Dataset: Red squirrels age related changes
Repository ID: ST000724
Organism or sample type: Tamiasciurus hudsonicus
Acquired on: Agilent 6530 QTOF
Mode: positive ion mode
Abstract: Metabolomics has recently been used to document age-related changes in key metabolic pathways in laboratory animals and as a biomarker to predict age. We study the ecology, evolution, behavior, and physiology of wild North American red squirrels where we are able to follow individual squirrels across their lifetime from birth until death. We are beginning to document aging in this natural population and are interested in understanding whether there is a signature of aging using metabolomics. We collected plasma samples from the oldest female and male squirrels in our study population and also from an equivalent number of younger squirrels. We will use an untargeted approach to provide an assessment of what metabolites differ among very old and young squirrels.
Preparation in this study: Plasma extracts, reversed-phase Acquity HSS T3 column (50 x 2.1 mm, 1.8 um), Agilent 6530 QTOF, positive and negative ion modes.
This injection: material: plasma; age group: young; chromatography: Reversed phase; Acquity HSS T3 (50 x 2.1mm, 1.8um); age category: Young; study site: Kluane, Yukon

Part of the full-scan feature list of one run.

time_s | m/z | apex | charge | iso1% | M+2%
1352 | 144.973 | 2.2e3 | - | - | -
1352 | 256.264 | 9.7e3 | - | - | -
1352 | 709.327 | 9.6e3 | - | - | -
1352 | 638.435 | 8.2e3 | - | - | -
1352 | 647.402 | 6.7e3 | - | - | -
1352 | 295.224 | 5.2e3 | - | - | -
1352 | 541.321 | 4.1e3 | - | - | -
1352 | 443.243 | 3.9e3 | - | - | -
1352 | 583.359 | 3.8e3 | - | - | -
1352 | 808.490 | 2.8e3 | - | - | -
1352 | 435.752 | 2.7e3 | - | - | -
1352 | 725.433 | 2.6e3 | - | - | -
1352 | 559.358 | 2.2e3 | - | - | -
1353 | 359.227 | 4.0e3 | - | - | -
1353 | 443.327 | 3.2e3 | - | - | -
1353 | 353.702 | 2.8e3 | - | - | -
1353 | 393.288 | 2.7e3 | - | - | -
1353 | 677.433 | 2.5e3 | - | - | -
1353 | 557.319 | 2.4e3 | - | - | -
1353 | 127.966 | 2.4e3 | - | - | -
1353 | 479.321 | 2.2e3 | - | - | -
1353 | 415.278 | 2.1e3 | - | - | -
1353 | 662.410 | 1.2e4 | - | - | -
1353 | 482.361 | 1.1e4 | - | - | -
1353 | 608.393 | 1.0e4 | 1 | 42 | -
1353 | 504.343 | 6.1e3 | 1 | 39 | -
1353 | 283.263 | 5.0e3 | - | - | -
1353 | 654.426 | 4.8e3 | - | - | -
1353 | 293.662 | 3.6e3 | - | - | -
1353 | 582.358 | 3.5e3 | - | - | -
1353 | 822.501 | 3.3e3 | 1 | 54 | -
1353 | 333.244 | 3.3e3 | - | - | -
1353 | 836.498 | 2.9e3 | - | - | -
1353 | 630.377 | 2.7e3 | - | - | -
1353 | 767.454 | 2.5e3 | - | - | -
1353 | 434.754 | 2.5e3 | - | - | -
1354 | 648.418 | 7.6e3 | - | - | -
1354 | 766.468 | 5.2e3 | 1 | 52 | -
1354 | 806.495 | 4.6e3 | - | - | -
1354 | 792.471 | 4.0e3 | - | - | -
